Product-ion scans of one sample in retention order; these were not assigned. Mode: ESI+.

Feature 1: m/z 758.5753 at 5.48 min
184.0538 <100>
185.0582 <9>
575.5015 <24>
576.5016 <8>
577.5124 <5>
671.5265 <5>
673.5399 <24>
674.5409 <11>
686.5692 <3>
758.5775 <11>

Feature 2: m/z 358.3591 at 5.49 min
70.0325 <1>
88.0466 <3>
102.0633 <2>
106.0585 <7>
112.0845 <1>
152.9249 <1>
184.9566 <2>
199.0929 <1>
268.0797 <3>
296.3145 <1>
302.7610 <1>
314.3313 <2>
340.3487 <17>
341.3515 <3>
342.3590 <2>
358.3588 <100>

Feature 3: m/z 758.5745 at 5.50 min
184.0534 <100>
185.0559 <8>
575.5029 <25>
576.5049 <7>
577.5201 <4>
671.5272 <4>
673.5388 <22>
674.5410 <11>
686.5703 <4>
758.5721 <9>

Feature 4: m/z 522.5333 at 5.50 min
72.0480 <8>
184.0519 <8>
337.2623 <10>
433.2868 <18>
434.2879 <6>
434.3752 <3>
434.4298 <100>
435.4370 <29>
436.4362 <5>
451.4536 <5>
505.5046 <43>
506.5101 <20>
508.5165 <3>
520.3589 <5>
522.5344 <48>

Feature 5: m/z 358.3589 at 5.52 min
70.0330 <2>
84.0487 <1>
88.0463 <5>
102.0625 <3>
106.0597 <7>
109.0744 <1>
119.0633 <1>
131.0552 <1>
232.1931 <1>
268.0806 <2>
314.3282 <2>
315.3381 <1>
340.3491 <15>
341.3456 <2>
358.3593 <100>

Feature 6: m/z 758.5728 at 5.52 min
184.0536 <100>
185.0565 <6>
575.4999 <18>
576.5043 <9>
577.5183 <4>
599.5047 <3>
671.5186 <3>
673.5381 <17>
674.5485 <6>
758.5723 <6>

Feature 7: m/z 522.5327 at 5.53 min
123.0550 <3>
123.0917 <4>
184.0522 <5>
337.2691 <5>
406.3967 <4>
433.2881 <16>
434.4297 <100>
435.3071 <3>
435.4342 <39>
451.4612 <6>
452.4568 <4>
505.5055 <56>
506.5080 <29>
522.5316 <48>

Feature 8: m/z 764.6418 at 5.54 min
95.0568 <3>
120.9395 <3>
144.0833 <3>
163.9919 <3>
184.0546 <32>
185.0561 <3>
236.1319 <8>
482.3791 <8>
484.3916 <3>
498.3729 <7>
499.3786 <3>
500.3936 <28>
501.3951 <13>
502.4084 <14>
503.4156 <6>
575.5067 <9>
576.5096 <22>
577.5175 <31>
578.5184 <8>
579.5225 <4>
599.5062 <7>
600.5034 <3>
621.4968 <4>
622.4844 <3>
651.4635 <3>
673.5393 <6>
674.5418 <26>
675.5453 <4>
687.5763 <4>
719.4515 <3>
749.4409 <4>
761.4664 <2>
761.6122 <16>
762.5040 <8>
762.6161 <21>
764.6448 <100>

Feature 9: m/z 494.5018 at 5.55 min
72.0494 <9>
112.0867 <5>
236.1355 <10>
337.2614 <3>
406.3972 <96>
407.4027 <31>
408.4142 <100>
409.4179 <22>
423.4273 <5>
424.4271 <4>
425.4399 <5>
477.4733 <27>
478.4772 <16>
479.4899 <38>
480.4935 <12>
494.5009 <37>

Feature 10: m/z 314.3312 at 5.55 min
212.0895 <6>
268.0838 <53>
269.0858 <12>
286.0955 <4>
287.1000 <4>
296.3192 <16>
297.3236 <5>
314.3305 <100>

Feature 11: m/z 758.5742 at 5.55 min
184.0541 <100>
185.0567 <4>
575.5020 <17>
576.5082 <7>
577.5159 <8>
673.5388 <18>
674.5413 <6>
758.5717 <7>

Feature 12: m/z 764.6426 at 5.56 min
95.0585 <3>
120.9422 <3>
123.0920 <4>
163.9873 <4>
184.0550 <19>
185.0583 <2>
236.1339 <6>
239.2220 <3>
437.1887 <3>
482.3831 <5>
498.3739 <13>
499.3772 <4>
500.3932 <33>
501.3875 <7>
502.4062 <14>
503.4071 <8>
575.4976 <5>
576.5078 <17>
577.5195 <24>
578.5174 <12>
599.5090 <5>
621.4841 <7>
622.4890 <3>
651.4559 <10>
652.4651 <5>
673.5389 <4>
674.5424 <31>
675.5490 <5>
687.5815 <4>
720.4609 <3>
749.4421 <8>
751.4466 <2>
761.6124 <21>
762.5079 <4>
762.6203 <23>
764.6448 <100>

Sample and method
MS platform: impact HD
Run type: pooled QC
Dataset: Mount Pisgah Mushrooms 2019 Samples
Tags: Mushrooms, Mount Pisgah
MassIVE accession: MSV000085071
